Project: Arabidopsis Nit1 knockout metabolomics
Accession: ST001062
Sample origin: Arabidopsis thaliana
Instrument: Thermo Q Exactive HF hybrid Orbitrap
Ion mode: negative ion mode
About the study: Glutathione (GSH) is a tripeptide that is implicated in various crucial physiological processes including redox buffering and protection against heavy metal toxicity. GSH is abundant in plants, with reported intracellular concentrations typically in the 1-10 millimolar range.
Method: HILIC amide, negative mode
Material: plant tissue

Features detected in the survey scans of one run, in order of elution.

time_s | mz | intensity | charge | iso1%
500 | 431.104 | 4.1e5 | - | -
500 | 471.076 | 3.1e5 | - | -
500 | 160.061 | 2.1e6 | 1 | 10
500 | 663.200 | 8.1e5 | 1 | 35
501 | 311.099 | 3.7e6 | 1 | 14
501 | 502.178 | 1.2e6 | 1 | 21
501 | 653.216 | 3.3e5 | 1 | 22
501 | 588.155 | 5.9e5 | 1 | 30
501 | 439.086 | 3.7e5 | - | -
501 | 556.164 | 3.3e5 | - | -
501 | 534.187 | 3.0e5 | - | -
502 | 192.069 | 8.6e5 | - | -
502 | 604.130 | 3.0e5 | - | -
502 | 352.065 | 3.1e5 | - | -
502 | 219.014 | 3.0e5 | - | -
502 | 355.107 | 2.9e5 | - | -
503 | 226.039 | 1.7e6 | - | -
503 | 274.057 | 3.9e5 | - | -
503 | 224.023 | 4.2e5 | - | -
504 | 359.120 | 3.7e6 | 1 | 14
504 | 174.040 | 2.0e6 | 1 | 7
504 | 447.136 | 5.3e5 | 1 | 17
504 | 460.092 | 5.2e5 | 1 | 26
504 | 538.178 | 4.5e5 | 1 | 27
504 | 376.110 | 3.7e6 | 1 | 14
504 | 479.162 | 6.6e5 | 1 | 17
504 | 218.030 | 3.1e5 | - | -
504 | 143.034 | 2.8e5 | - | -
504 | 531.205 | 1.7e6 | 1 | 24
504 | 128.034 | 1.5e6 | - | -
504 | 503.210 | 1.1e6 | 1 | 21
504 | 301.020 | 3.9e5 | 1 | 9
504 | 505.142 | 3.7e5 | 1 | 18
504 | 349.091 | 3.0e5 | - | -
504 | 217.035 | 2.9e5 | - | -
505 | 91.002 | 2.0e6 | - | -
505 | 171.077 | 6.6e5 | - | -
505 | 105.018 | 6.3e5 | - | -
505 | 274.066 | 4.6e5 | - | -
505 | 219.051 | 3.8e5 | - | -
505 | 337.114 | 3.4e5 | 1 | 11
505 | 257.076 | 2.8e5 | - | -
506 | 164.038 | 7.9e5 | - | -
507 | 203.103 | 1.5e6 | - | -
507 | 190.072 | 1.4e6 | - | -
507 | 300.057 | 1.1e6 | - | -
507 | 204.051 | 8.1e5 | - | -
507 | 252.084 | 6.5e5 | - | -
507 | 247.094 | 5.6e5 | - | -
507 | 191.997 | 4.7e5 | - | -
507 | 236.078 | 4.0e5 | - | -
507 | 403.110 | 3.3e5 | - | -
507 | 374.094 | 3.0e5 | - | -
507 | 292.067 | 2.9e5 | - | -
507 | 487.178 | 1.3e6 | 1 | 17
507 | 188.056 | 1.1e6 | - | -
507 | 211.028 | 6.5e5 | - | -
507 | 133.008 | 5.7e5 | - | -
507 | 319.091 | 5.5e5 | - | -
507 | 335.062 | 5.4e5 | - | -
507 | 158.045 | 4.8e5 | - | -
507 | 233.030 | 4.5e5 | - | -
507 | 116.006 | 3.8e5 | - | -
507 | 281.088 | 3.7e5 | - | -
507 | 145.013 | 3.7e5 | - | -
507 | 559.165 | 2.8e5 | - | -
508 | 89.023 | 1.8e6 | - | -
508 | 459.184 | 1.5e6 | 1 | 23
508 | 133.007 | 1.1e6 | - | -
508 | 132.986 | 9.7e5 | - | -
508 | 117.018 | 9.1e5 | - | -
508 | 111.008 | 6.2e5 | - | -
508 | 75.007 | 4.6e5 | - | -
508 | 194.049 | 4.2e5 | - | -
508 | 213.049 | 4.1e5 | - | -
508 | 164.071 | 3.5e5 | - | -
508 | 132.593 | 3.1e5 | - | -
508 | 203.019 | 2.9e5 | - | -
508 | 208.057 | 2.9e5 | - | -
508 | 502.147 | 6.8e5 | - | -
508 | 659.268 | 6.5e5 | - | -
508 | 457.168 | 4.7e5 | - | -
508 | 135.029 | 4.7e6 | - | -
508 | 242.080 | 2.5e6 | - | -
508 | 145.542 | 1.7e6 | - | -
508 | 329.087 | 6.2e5 | - | -
508 | 88.987 | 4.3e5 | - | -
508 | 491.094 | 3.5e5 | - | -
509 | 61.260 | 1.9e6 | - | -
509 | 144.581 | 1.8e6 | - | -
509 | 163.060 | 1.5e6 | - | -
509 | 61.261 | 1.0e6 | - | -
509 | 78.958 | 7.6e5 | - | -
509 | 104.034 | 4.0e6 | - | -
509 | 230.013 | 3.1e6 | - | -
509 | 125.035 | 1.8e6 | - | -
509 | 71.012 | 1.8e6 | - | -
509 | 142.950 | 1.5e6 | - | -
509 | 147.219 | 1.4e6 | - | -
510 | 74.023 | 4.6e6 | - | -
510 | 109.040 | 3.7e6 | - | -
510 | 101.071 | 2.6e6 | - | -
510 | 84.044 | 1.2e6 | - | -
510 | 133.042 | 1.1e6 | - | -
510 | 149.086 | 6.9e5 | - | -
510 | 154.998 | 6.1e5 | - | -
510 | 149.041 | 3.5e5 | - | -
510 | 98.024 | 3.4e6 | - | -
510 | 74.023 | 3.6e6 | - | -
510 | 381.079 | 3.2e6 | - | -
510 | 71.012 | 1.2e6 | - | -
510 | 133.020 | 9.0e5 | - | -
511 | 190.035 | 4.7e6 | 1 | 7
511 | 187.072 | 3.2e6 | - | -
511 | 84.269 | 1.5e6 | - | -
511 | 84.271 | 7.5e5 | - | -
511 | 72.008 | 3.3e6 | - | -
511 | 232.979 | 1.1e6 | - | -
512 | 115.014 | 2.9e6 | - | -
512 | 366.090 | 2.8e6 | 1 | 11
512 | 421.098 | 1.6e6 | - | -
512 | 432.150 | 1.3e6 | - | -
512 | 608.206 | 4.4e5 | - | -
512 | 158.020 | 2.3e6 | - | -
512 | 176.044 | 2.1e6 | - | -
512 | 291.070 | 1.3e6 | - | -
512 | 87.775 | 1.1e6 | - | -
512 | 133.037 | 8.0e5 | - | -
512 | 231.062 | 5.7e5 | - | -
512 | 227.023 | 4.6e5 | - | -
512 | 90.031 | 4.0e5 | - | -
512 | 359.120 | 3.4e5 | - | -
512 | 253.046 | 3.0e5 | - | -
512 | 307.050 | 2.8e5 | - | -
513 | 87.777 | 5.5e5 | - | -
513 | 232.932 | 4.8e5 | - | -
513 | 235.046 | 4.0e6 | 1 | 10
513 | 341.095 | 2.8e6 | 1 | 11
513 | 275.041 | 2.8e6 | 1 | 10
513 | 209.012 | 1.9e6 | - | -
513 | 241.047 | 1.8e6 | 1 | 6
513 | 163.024 | 1.6e6 | - | -
513 | 234.025 | 1.5e6 | - | -
513 | 301.020 | 1.2e6 | - | -
513 | 385.122 | 1.1e6 | - | -
513 | 271.057 | 1.0e6 | - | -
513 | 319.031 | 9.0e5 | - | -
513 | 133.019 | 7.4e5 | - | -
513 | 103.002 | 7.1e5 | - | -
513 | 233.030 | 6.7e5 | - | -
513 | 291.036 | 6.2e5 | - | -
513 | 274.973 | 5.0e5 | - | -
513 | 225.004 | 5.0e5 | - | -
513 | 105.031 | 4.7e5 | - | -
513 | 99.008 | 4.5e5 | - | -
513 | 168.990 | 4.3e5 | - | -
513 | 167.034 | 4.1e5 | - | -
513 | 119.034 | 3.9e5 | - | -
513 | 355.111 | 3.9e5 | - | -
513 | 361.139 | 3.8e5 | - | -
513 | 549.139 | 2.9e5 | - | -
513 | 96.959 | 2.9e5 | - | -
514 | 129.018 | 3.1e6 | - | -
514 | 265.057 | 2.3e6 | 1 | 13
514 | 373.084 | 2.0e6 | - | -
514 | 238.043 | 1.1e6 | - | -
514 | 371.106 | 9.8e5 | - | -
514 | 367.075 | 9.6e5 | - | -
514 | 232.046 | 8.9e5 | - | -
514 | 209.030 | 7.9e5 | - | -
514 | 197.989 | 7.7e5 | - | -
514 | 118.997 | 7.0e5 | - | -
514 | 217.083 | 6.7e5 | - | -
514 | 389.058 | 6.5e5 | - | -
514 | 353.036 | 6.2e5 | - | -
514 | 117.018 | 6.1e5 | - | -
514 | 517.164 | 5.9e5 | - | -
514 | 364.089 | 5.8e5 | - | -
514 | 471.165 | 5.5e5 | - | -
514 | 145.013 | 5.4e5 | - | -
514 | 75.007 | 5.1e5 | - | -
514 | 455.098 | 5.0e5 | - | -
514 | 345.046 | 5.0e5 | - | -
514 | 411.101 | 4.5e5 | - | -
514 | 273.025 | 4.3e5 | - | -
514 | 383.106 | 4.0e5 | - | -
514 | 214.986 | 4.0e5 | - | -
514 | 273.073 | 3.9e5 | - | -
514 | 274.057 | 3.8e5 | - | -
514 | 205.035 | 3.7e5 | - | -
514 | 331.088 | 3.6e5 | - | -
514 | 489.169 | 3.6e5 | - | -
514 | 335.026 | 3.5e5 | - | -
514 | 284.041 | 3.3e5 | - | -
514 | 203.019 | 3.2e5 | - | -
514 | 363.021 | 3.2e5 | - | -
514 | 307.031 | 3.1e5 | - | -
514 | 276.036 | 2.9e5 | - | -
514 | 131.034 | 3.9e6 | - | -
514 | 133.017 | 1.2e6 | - | -
